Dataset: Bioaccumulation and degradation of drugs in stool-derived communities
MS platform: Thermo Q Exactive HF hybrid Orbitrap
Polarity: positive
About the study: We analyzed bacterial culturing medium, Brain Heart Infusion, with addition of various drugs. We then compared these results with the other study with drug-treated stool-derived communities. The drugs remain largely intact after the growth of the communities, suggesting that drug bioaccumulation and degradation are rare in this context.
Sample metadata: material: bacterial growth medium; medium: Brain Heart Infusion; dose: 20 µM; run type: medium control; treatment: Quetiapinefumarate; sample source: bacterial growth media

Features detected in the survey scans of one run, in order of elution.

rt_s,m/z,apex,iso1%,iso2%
137,254.054,4.7e6,-,-
137,146.060,3.0e6,-,-
137,159.092,2.3e6,-,-
137,477.237,1.8e6,21,-
137,145.108,1.8e6,-,-
137,207.113,1.6e6,-,-
137,166.687,1.5e6,-,-
137,132.080,1.5e6,-,-
137,190.086,1.4e6,-,-
137,165.489,1.3e6,-,-
137,515.193,1.1e6,-,-
137,192.096,9.1e5,-,-
137,302.523,7.0e5,-,-
137,170.060,6.0e5,-,-
137,484.044,3.7e6,-,-
137,144.081,3.1e6,-,-
137,210.129,3.0e6,-,-
137,91.055,2.9e6,-,-
137,664.191,2.4e6,-,-
137,206.095,1.5e6,-,-
137,121.078,1.5e6,-,-
137,353.138,1.4e6,-,-
137,315.931,1.2e6,-,-
137,315.182,1.2e6,-,-
137,77.039,1.2e6,-,-
137,93.070,9.9e5,-,-
137,117.058,6.1e5,-,-
137,104.063,4.0e5,-,-
138,130.065,2.6e6,-,-
138,447.031,1.6e6,-,-
138,545.118,1.3e6,-,-
138,240.145,1.0e6,-,-
138,60.499,8.8e5,-,-
138,537.154,8.4e5,-,-
138,394.209,7.2e5,-,-
138,60.500,5.6e5,-,-
138,131.118,4.5e6,-,-
138,409.921,4.3e6,-,-
138,206.886,3.9e6,-,-
138,282.049,3.3e6,-,-
138,528.995,3.1e6,-,-
138,124.923,2.8e6,-,-
138,404.135,2.3e6,-,-
138,252.046,2.0e6,-,-
138,244.093,1.6e6,-,-
138,201.089,1.5e6,-,-
138,331.117,1.5e6,-,-
138,112.051,1.3e6,-,-
138,117.102,1.3e6,-,-
138,327.957,1.2e6,-,-
138,554.338,1.1e6,-,-
138,602.366,9.9e5,-,-
138,314.207,8.8e5,-,-
139,290.847,4.7e6,-,-
139,433.245,3.0e6,-,-
139,399.260,2.7e6,-,-
139,411.048,2.6e6,-,-
139,471.201,2.3e6,-,-
139,427.219,2.0e6,-,-
139,465.175,1.8e6,-,-
139,591.290,1.7e6,30,-
139,302.150,1.7e6,-,-
139,437.216,1.4e6,-,-
139,114.092,1.4e6,-,-
139,249.127,1.0e6,-,-
139,79.990,6.6e5,-,-
139,377.064,4.4e6,-,-
139,131.677,2.3e6,-,-
139,292.845,1.6e6,-,-
139,459.898,1.5e6,-,-
139,377.934,1.1e6,-,-
139,587.319,8.0e5,-,-
139,543.859,7.3e5,-,-
139,488.096,5.8e5,-,-
139,75.032,5.6e5,-,-
139,282.816,5.4e5,-,-
139,173.129,2.8e6,-,-
139,553.335,2.0e6,-,-
139,345.184,1.7e6,-,-
139,87.094,1.6e6,-,-
140,265.112,3.9e6,-,-
140,132.528,2.8e6,-,-
140,131.678,2.7e6,-,-
140,431.232,1.4e6,-,-
140,301.095,1.2e6,-,-
140,461.026,1.1e6,-,-
140,403.149,8.7e5,-,-
140,728.407,7.7e5,-,-
140,294.228,6.9e5,-,-
140,85.873,5.6e5,-,-
140,333.221,3.9e5,-,-
140,209.128,3.6e6,-,-
140,524.308,2.4e6,34,-
140,195.161,2.1e6,-,-
140,242.161,1.9e6,-,-
140,305.067,1.5e6,-,-
140,227.152,1.2e6,-,-
141,300.042,1.8e6,-,-
141,334.179,7.9e5,-,-
141,104.107,7.1e5,-,-
141,295.165,2.8e6,-,-
141,196.097,2.0e6,-,-
141,618.259,1.8e6,-,-
141,227.139,1.2e6,-,-
141,548.307,8.6e5,-,-
141,656.214,7.7e5,-,-
141,607.382,7.4e5,-,-
141,182.985,5.9e5,-,-
141,114.066,5.4e5,-,-
141,489.271,5.3e5,-,-
141,203.223,4.1e6,-,-
141,330.166,4.0e6,17,-
141,326.148,3.3e6,-,-
141,360.192,1.6e6,-,-
141,230.152,1.3e6,-,-
141,569.771,1.2e6,-,-
141,370.174,1.2e6,-,-
141,292.166,1.2e6,-,-
141,359.229,1.1e6,-,-
141,384.189,1.1e6,-,-
141,600.246,1.0e6,-,-
141,391.208,8.8e5,-,-
141,213.123,8.3e5,-,-
141,277.070,6.4e5,-,-
142,132.093,3.4e6,-,-
142,144.102,3.4e6,-,-
142,368.122,2.2e6,-,-
142,461.261,2.0e6,-,-
142,550.793,1.8e6,73,-
142,160.097,1.7e6,-,-
142,233.044,1.7e6,-,-
142,239.114,1.5e6,-,-
142,588.350,1.5e6,31,-
142,631.346,1.4e6,-,-
142,711.862,1.3e6,51,-
142,803.443,8.6e5,-,-
142,397.185,7.3e5,-,-
142,404.158,6.3e5,-,-
142,626.307,6.3e5,-,-
142,425.276,5.9e5,-,-
142,84.081,5.4e5,-,-
142,197.128,5.2e5,-,-
142,182.081,3.8e6,-,-
142,360.132,2.8e6,-,-
142,86.082,2.4e6,-,-
142,212.139,2.2e6,-,-
142,270.156,1.4e6,-,-
142,86.092,1.2e6,-,-
142,479.298,1.0e6,-,-
142,379.207,8.2e5,-,-
142,260.053,7.1e5,-,-
143,313.128,4.6e6,-,-
143,86.100,2.9e6,-,-
143,86.100,2.6e6,-,-
143,86.111,2.5e6,-,-
143,318.203,2.3e6,-,-
143,358.120,1.9e6,-,-
143,356.158,1.8e6,-,-
143,221.092,1.3e6,-,-
143,366.202,1.2e6,-,-
143,242.114,1.0e6,-,-
143,102.055,9.3e5,-,-
143,70.074,8.3e5,-,-
143,329.182,4.4e6,-,-
143,320.164,4.1e6,-,-
143,553.298,3.8e6,-,-
143,326.208,3.3e6,-,-
143,275.172,3.0e6,-,-
143,104.071,2.2e6,-,-
143,617.329,1.8e6,-,-
143,249.127,4.2e6,-,-
143,257.148,2.8e6,-,-
143,117.726,2.5e6,-,-
143,821.440,1.8e6,-,-
144,443.286,3.2e6,-,-
144,462.304,4.2e6,-,-
144,236.162,1.8e6,-,-
144,118.447,2.9e6,-,-
144,281.150,1.8e6,-,-
144,405.271,1.8e6,-,-
145,62.061,4.0e6,-,-
145,292.166,3.5e6,-,-
145,70.066,2.5e6,-,-
145,614.307,2.1e6,-,-
145,140.068,2.1e6,-,-
145,97.076,2.0e6,-,-
145,673.296,1.9e6,-,-
145,527.319,1.7e6,-,-
145,600.246,3.1e6,-,-
145,181.097,2.4e6,-,-
145,300.192,2.1e6,-,-
145,302.522,1.7e6,-,-
145,60.045,8.2e5,-,-
145,64.039,7.6e5,-,-
146,208.181,4.7e6,-,-
146,805.390,2.5e6,-,-
146,518.265,1.8e6,43,-
146,243.109,1.5e6,-,-
146,510.329,1.5e6,-,-
146,389.240,1.2e6,-,-
146,876.401,1.2e6,-,-
146,383.229,1.2e6,-,-
146,145.097,1.2e6,-,-
146,371.229,1.0e6,-,-
146,486.293,9.0e5,-,-
146,399.261,8.8e5,-,-
146,419.727,7.2e5,-,-
146,415.255,6.6e5,-,-
146,380.193,6.3e5,-,-
146,102.055,4.4e6,-,-
146,747.338,3.0e6,38,-
146,276.134,2.5e6,-,-
146,146.081,2.1e6,-,-
146,553.335,2.0e6,-,-
146,224.140,2.0e6,-,-
146,554.334,1.4e6,-,-
146,87.027,1.3e6,-,-
146,450.245,1.3e6,-,-
146,100.076,1.2e6,-,-
146,148.043,9.4e5,-,-
146,238.155,8.0e5,-,-
146,134.031,7.3e5,-,-
146,408.225,6.6e5,-,-
146,297.156,5.1e5,-,-
146,389.203,4.6e5,-,-
146,235.119,4.5e5,-,-
147,242.113,2.5e6,-,-
147,417.213,2.3e6,21,-
147,796.365,2.0e6,36,-
147,74.097,1.7e6,-,-
147,254.161,1.5e6,-,-
147,141.082,1.5e6,-,-
147,157.102,1.5e6,-,-
147,61.011,1.3e6,-,-
147,357.177,1.2e6,-,-
147,401.288,1.1e6,-,-
147,231.170,1.1e6,-,-
147,814.455,1.0e6,75,-
147,314.208,9.6e5,-,-
147,241.155,7.9e5,-,-
147,112.103,7.7e5,-,-
147,166.053,7.1e5,-,-
147,473.297,6.6e5,-,-
147,736.429,6.4e5,115,-
147,444.282,6.4e5,-,-
147,364.188,6.1e5,-,-
147,107.071,5.7e5,-,-
147,200.165,5.4e5,-,-
147,675.419,3.7e5,-,-
147,132.074,3.6e5,-,-
147,205.097,3.4e5,-,-
147,195.161,3.3e6,-,-
147,221.092,1.9e6,-,-
147,306.148,1.5e6,-,-
147,126.103,1.1e6,-,-
147,795.425,8.2e5,-,-
147,391.208,7.8e5,-,-
147,125.071,4.9e5,-,-
147,370.174,4.7e5,-,-
147,674.353,4.2e5,-,-
147,272.172,3.9e5,-,-
147,359.229,7.6e5,-,-
147,84.266,4.8e5,-,-
147,403.256,4.5e5,-,-
147,185.092,4.5e5,-,-
147,203.082,4.0e5,-,-
147,233.113,3.6e5,-,-
148,72.488,2.6e6,-,-
148,86.060,2.2e6,-,-
148,157.097,1.9e6,-,-
148,652.905,1.8e6,-,-
148,274.176,1.6e6,-,-
148,357.213,1.4e6,-,-
148,155.082,1.4e6,-,-
148,72.490,1.4e6,-,-
148,103.087,1.3e6,-,-
148,289.139,1.2e6,-,-
148,429.271,1.1e6,-,-
148,163.098,1.1e6,-,-
148,365.192,9.6e5,-,-
148,263.172,8.3e5,-,-
148,217.118,8.2e5,-,-
148,163.102,7.9e5,-,-
148,72.600,7.5e5,-,-
148,254.114,5.9e5,-,-
148,229.119,5.5e5,-,-
148,288.679,5.4e5,-,-
148,368.230,5.2e5,-,-
148,350.174,5.1e5,-,-
148,440.250,5.0e5,-,-
148,377.192,4.9e5,-,-
148,72.601,4.8e5,-,-
148,244.129,4.7e5,-,-
148,130.050,4.0e5,-,-
148,295.177,4.0e5,-,-
148,360.213,3.4e5,-,-
148,411.260,4.2e6,23,-
148,378.202,3.8e6,25,-
148,286.176,3.7e6,14,-
148,181.097,2.6e6,-,-
148,130.086,2.4e6,-,-
148,330.203,2.4e6,14,-
148,472.277,2.0e6,26,-
148,546.293,1.7e6,35,-
148,270.156,1.6e6,-,-
148,449.240,1.4e6,-,-
148,373.245,1.3e6,21,-
148,84.081,1.2e6,-,-
148,470.298,1.2e6,31,-
148,698.408,1.1e6,-,-
148,158.081,9.4e5,-,-
148,218.102,8.0e5,-,-
148,201.124,7.4e5,-,-
148,447.227,7.3e5,-,-
148,198.124,5.9e5,-,-
148,385.208,5.8e5,-,-
148,147.090,4.7e5,-,-
148,238.107,4.2e5,-,-
148,226.082,4.2e5,-,-
148,182.985,4.1e5,-,-
148,118.597,4.0e5,-,-
148,723.441,4.0e5,-,-
148,488.252,3.5e5,-,-
149,659.340,4.7e6,37,6
149,780.390,2.5e6,42,-
149,187.108,1.5e6,-,-
149,245.125,1.5e6,-,-
149,245.150,1.5e6,-,-
149,367.150,1.2e6,-,-
149,262.119,1.1e6,-,-
149,141.066,9.8e5,-,-
149,620.273,7.2e5,-,-
149,74.931,5.0e5,-,-
149,312.192,4.8e5,-,-
149,446.261,4.3e5,-,-
149,226.119,4.3e5,-,-
149,720.391,3.8e5,-,-
149,484.241,3.7e5,-,-
149,397.245,3.6e5,-,-
149,375.224,3.6e5,-,-
149,520.277,3.5e5,-,-
149,686.399,2.8e6,47,9
149,696.367,2.7e6,-,-
149,245.161,2.2e6,-,-
149,328.139,1.1e6,-,-
149,122.064,9.7e5,-,-
149,183.113,8.8e5,-,-
149,310.174,8.0e5,-,-
149,354.200,7.5e5,-,-
149,224.176,6.9e5,-,-
149,568.275,6.0e5,-,-
149,156.077,5.8e5,-,-
149,105.037,4.5e5,-,-
149,588.303,4.1e5,-,-
149,400.185,4.0e5,-,-
149,225.121,2.7e6,9,-
149,551.300,1.8e6,51,-
149,222.121,1.3e6,-,-
149,573.282,1.2e6,65,-
149,181.058,9.6e5,-,-
149,89.071,8.8e5,-,-
149,134.113,6.4e5,-,-
150,243.134,1.5e6,-,-
150,247.103,1.3e6,-,-
150,730.362,1.0e6,-,-
150,736.857,3.7e5,-,-
150,607.276,1.3e6,65,-
150,124.087,1.2e6,-,-
150,770.852,7.4e5,-,-
150,641.270,7.0e5,63,-
150,245.090,6.0e5,-,-
150,335.059,5.7e5,-,-
150,165.014,5.7e5,-,-
150,838.839,5.2e5,-,-
150,327.090,3.9e5,-,-
151,245.051,3.0e6,11,-
151,313.038,2.0e6,-,-
151,381.026,1.8e6,-,-
151,525.267,1.3e6,25,-
151,547.249,1.3e6,29,-
151,165.055,1.1e6,-,-
151,430.007,1.0e6,-,-
151,201.087,8.8e5,-,-
151,267.072,7.2e5,-,-
151,215.127,7.0e5,-,-
151,259.103,6.6e5,-,-
151,449.013,6.0e5,-,-
151,675.263,5.4e5,86,-
151,709.256,5.1e5,76,-
151,455.225,3.6e5,-,-
151,498.902,4.6e6,8,-
151,362.020,3.8e6,11,-
151,501.988,3.5e6,13,-
151,566.889,2.8e6,-,-
151,294.033,2.6e6,-,-
151,634.876,1.6e6,-,-
151,702.864,1.4e6,-,-
151,637.962,1.3e6,-,-
151,301.111,1.2e6,-,-
151,136.076,1.1e6,-,-
